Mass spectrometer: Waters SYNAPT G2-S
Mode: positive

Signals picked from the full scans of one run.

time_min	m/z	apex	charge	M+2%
4.87	467.187	2.1e3	-	-
4.87	383.132	1.3e3	-	-
4.87	316.210	9.1e2	-	-
4.87	370.219	8.9e2	-	-
4.87	469.166	8.6e2	-	-
4.87	341.125	4.9e2	-	-
4.87	305.101	4.8e2	-	-
4.87	179.918	3.9e2	-	-
4.92	409.182	2.8e3	-	-
4.92	253.142	2.1e3	-	-
4.92	305.185	1.4e3	-	-
4.92	167.107	5.5e2	-	-
4.92	150.914	4.2e2	-	-
5.00	217.158	2.0e3	-	-
5.00	181.086	1.5e3	-	-
5.00	209.940	1.0e3	-	-
5.00	214.917	7.1e2	-	-
5.00	317.145	5.9e2	-	-
5.00	221.048	5.2e2	-	-
5.06	151.922	1.2e3	-	-
5.06	192.948	9.2e2	-	-
5.06	223.131	6.4e2	-	-
5.06	192.922	4.8e2	-	-
5.06	279.864	3.7e2	-	-
5.14	208.944	1.7e3	-	-
5.14	233.078	1.6e3	-	-
5.14	149.059	1.1e3	-	-
5.14	181.933	7.9e2	-	-
5.14	253.195	7.8e2	-	-
5.14	138.964	7.3e2	-	-
5.14	307.118	7.0e2	-	-
5.14	309.936	6.1e2	-	-
5.14	431.128	5.7e2	-	-
5.14	275.124	4.1e2	-	-
5.14	389.815	3.0e2	-	-
5.20	321.062	2.1e3	-	-
5.20	425.141	1.8e3	-	-
5.20	288.215	1.5e3	-	-
5.20	283.120	1.2e3	-	-
5.20	136.931	9.7e2	-	-
5.20	158.961	9.6e2	-	-
5.20	177.091	7.4e2	-	-
5.20	337.162	6.9e2	-	-
5.20	455.224	6.8e2	-	-
5.20	187.112	5.8e2	-	-
5.28	239.059	2.0e3	-	-
5.28	126.971	1.2e3	-	-
5.28	107.049	1.2e3	-	-
5.28	203.065	1.1e3	-	-
5.28	209.050	1.0e3	-	-
5.28	254.024	8.4e2	-	-
5.28	410.149	8.1e2	-	-
5.28	141.959	7.8e2	-	-
5.28	415.152	4.0e2	-	-
5.28	483.182	3.9e2	-	-
5.28	124.991	2.6e2	-	-
5.34	401.177	2.6e3	-	-
5.34	407.130	2.5e3	-	-
5.34	163.076	1.6e3	-	-
5.34	168.023	1.2e3	-	-
5.34	225.146	1.1e3	-	-
5.34	331.209	5.4e2	-	-
5.40	166.959	4.4e2	-	-
5.47	393.149	2.6e3	-	-
5.47	112.956	1.4e3	-	-
5.47	666.543	1.2e3	-	-
5.47	250.900	1.2e3	-	-
5.47	535.143	9.2e2	-	-
5.47	209.928	7.7e2	-	-
5.47	142.966	6.8e2	-	-
5.47	184.886	5.9e2	-	-
5.47	191.933	4.7e2	-	-
5.47	117.959	4.5e2	-	-
5.47	414.267	4.5e2	-	-
5.53	505.239	1.6e3	-	-
5.53	191.941	1.5e3	-	-
5.53	245.894	1.4e3	-	-
5.53	167.917	1.2e3	-	-
5.53	125.986	1.2e3	-	-
5.53	218.928	1.1e3	-	-
5.53	130.967	1.1e3	-	-
5.53	236.939	1.0e3	-	-
5.53	666.345	1.0e3	-	-
5.53	117.935	9.8e2	-	-
5.53	114.971	6.0e2	-	-
5.53	222.959	4.1e2	-	-
5.61	130.050	2.6e3	-	-
5.61	125.096	2.2e3	-	-
5.61	140.069	1.7e3	-	-
5.61	769.166	1.3e3	-	-
5.61	415.159	1.1e3	-	-
5.61	455.085	8.7e2	-	-
5.67	345.187	2.1e3	-	-
5.67	453.068	1.4e3	-	-
5.67	769.369	9.7e2	-	-
5.75	221.117	3.0e3	-	-
5.75	367.173	2.1e3	-	-
5.75	223.132	2.1e3	-	-
5.81	372.237	2.6e3	-	-
5.81	483.146	1.1e3	-	-
